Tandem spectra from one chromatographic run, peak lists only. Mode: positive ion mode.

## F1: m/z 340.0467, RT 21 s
m/z 71.038 [11]; 88.064 [12]; 177.043 [35]; 179.040 [100]; 181.037 [35]; 232.042 [9]; 234.041 [7]; 285.046 [10]; 287.044 [17]; 340.049 [6]

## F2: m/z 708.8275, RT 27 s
m/z 136.940 [14]; 218.943 [12]; 234.917 [42]; 316.921 [47]; 332.894 [57]; 414.897 [38]; 512.875 [79]; 528.849 [16]; 610.852 [100]; 708.827 [76]

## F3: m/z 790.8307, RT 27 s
m/z 316.921 [38]; 332.894 [25]; 414.896 [22]; 496.903 [30]; 512.876 [34]; 594.877 [46]; 605.550 [35]; 610.853 [38]; 692.858 [23]; 790.827 [100]

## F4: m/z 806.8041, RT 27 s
m/z 234.916 [21]; 316.921 [22]; 332.893 [44]; 414.896 [19]; 512.874 [46]; 528.847 [23]; 610.850 [65]; 626.823 [29]; 708.826 [19]; 806.796 [100]

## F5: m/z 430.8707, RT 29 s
m/z 136.940 [78]; 234.917 [99]; 332.895 [100]; 430.874 [25]

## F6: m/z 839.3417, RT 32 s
m/z 425.135 [54]; 453.166 [100]; 839.338 [13]

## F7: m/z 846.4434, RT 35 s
m/z 119.086 [14]; 135.080 [5]; 281.138 [13]; 295.118 [4]; 397.201 [4]; 415.211 [100]; 432.237 [57]; 846.441 [22]

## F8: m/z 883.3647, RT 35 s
m/z 437.193 [5]; 453.167 [100]; 469.162 [23]; 883.365 [34]

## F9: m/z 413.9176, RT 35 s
m/z 88.109 [28]; 111.050 [19]; 119.086 [100]; 120.083 [13]; 132.042 [14]; 263.136 [87]; 294.901 [31]; 301.143 [31]; 397.248 [83]; 397.297 [36]

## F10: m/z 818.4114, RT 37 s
m/z 119.086 [9]; 281.137 [5]; 387.180 [28]; 404.207 [20]; 415.212 [100]; 432.238 [61]; 818.410 [38]

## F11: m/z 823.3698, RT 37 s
m/z 409.160 [25]; 437.193 [100]; 453.172 [6]; 823.363 [48]

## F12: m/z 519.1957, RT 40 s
m/z 437.194 [100]; 519.198 [19]

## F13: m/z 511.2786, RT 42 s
m/z 97.076 [22]; 437.191 [26]; 452.163 [4]; 453.167 [100]; 494.216 [6]; 511.279 [29]

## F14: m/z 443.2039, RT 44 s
m/z 119.085 [36]; 309.148 [2]; 360.946 [2]; 426.309 [2]; 443.207 [100]

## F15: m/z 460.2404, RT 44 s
m/z 119.086 [80]; 135.080 [26]; 281.138 [17]; 415.212 [100]; 443.205 [14]

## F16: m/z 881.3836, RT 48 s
m/z 453.166 [24]; 467.183 [100]; 881.384 [29]

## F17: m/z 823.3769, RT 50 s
m/z 409.172 [29]; 437.193 [100]; 453.167 [8]; 454.170 [4]; 455.168 [9]; 823.376 [75]

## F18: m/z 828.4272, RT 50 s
m/z 119.085 [10]; 263.128 [14]; 397.202 [67]; 414.227 [100]; 415.213 [23]; 432.238 [12]; 460.264 [7]; 828.433 [44]

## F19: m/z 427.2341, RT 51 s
m/z 59.063 [20]; 410.322 [4]; 427.234 [100]

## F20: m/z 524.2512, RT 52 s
m/z 331.130 [11]; 377.091 [4]; 387.192 [8]; 395.101 [16]; 433.154 [8]; 451.165 [100]; 507.227 [8]; 524.256 [20]

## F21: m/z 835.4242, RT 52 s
m/z 420.187 [6]; 421.216 [100]; 437.193 [73]

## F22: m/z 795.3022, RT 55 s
m/z 381.109 [19]; 453.163 [100]

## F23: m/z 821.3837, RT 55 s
m/z 407.183 [83]; 437.193 [100]; 453.169 [25]; 479.240 [5]; 821.378 [76]

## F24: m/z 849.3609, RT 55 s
m/z 435.157 [100]; 437.195 [18]; 453.168 [25]; 849.372 [35]

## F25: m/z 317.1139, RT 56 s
m/z 246.235 [2]; 250.188 [2]; 256.965 [5]; 257.272 [2]; 264.240 [3]; 281.248 [4]; 282.251 [27]; 299.262 [1]; 300.260 [13]; 317.114 [100]

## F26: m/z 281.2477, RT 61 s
m/z 121.031 [5]; 133.065 [26]; 135.079 [9]; 149.023 [57]; 150.026 [84]; 151.028 [100]; 205.088 [5]; 206.090 [11]; 207.093 [18]; 263.233 [7]

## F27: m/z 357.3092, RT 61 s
m/z 59.063 [94]; 130.074 [9]; 227.051 [17]; 228.050 [18]; 283.112 [11]; 284.113 [55]; 340.175 [93]; 340.300 [14]; 340.363 [12]; 357.313 [100]

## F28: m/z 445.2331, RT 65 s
m/z 59.063 [15]; 119.084 [2]; 325.183 [2]; 341.001 [2]; 386.240 [7]; 400.222 [3]; 400.247 [5]; 410.229 [2]; 428.217 [12]; 445.235 [100]

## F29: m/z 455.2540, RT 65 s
m/z 59.062 [30]; 239.154 [2]; 283.286 [3]; 314.237 [2]; 455.254 [100]

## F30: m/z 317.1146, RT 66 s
m/z 245.228 [2]; 246.231 [5]; 254.253 [2]; 256.966 [6]; 264.238 [6]; 281.250 [6]; 282.252 [37]; 299.260 [3]; 300.260 [26]; 317.115 [100]

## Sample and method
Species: Mus musculus
Time: 24 weeks of age
Material: sciatic nerve
Strain: C57BL/6
Treatment: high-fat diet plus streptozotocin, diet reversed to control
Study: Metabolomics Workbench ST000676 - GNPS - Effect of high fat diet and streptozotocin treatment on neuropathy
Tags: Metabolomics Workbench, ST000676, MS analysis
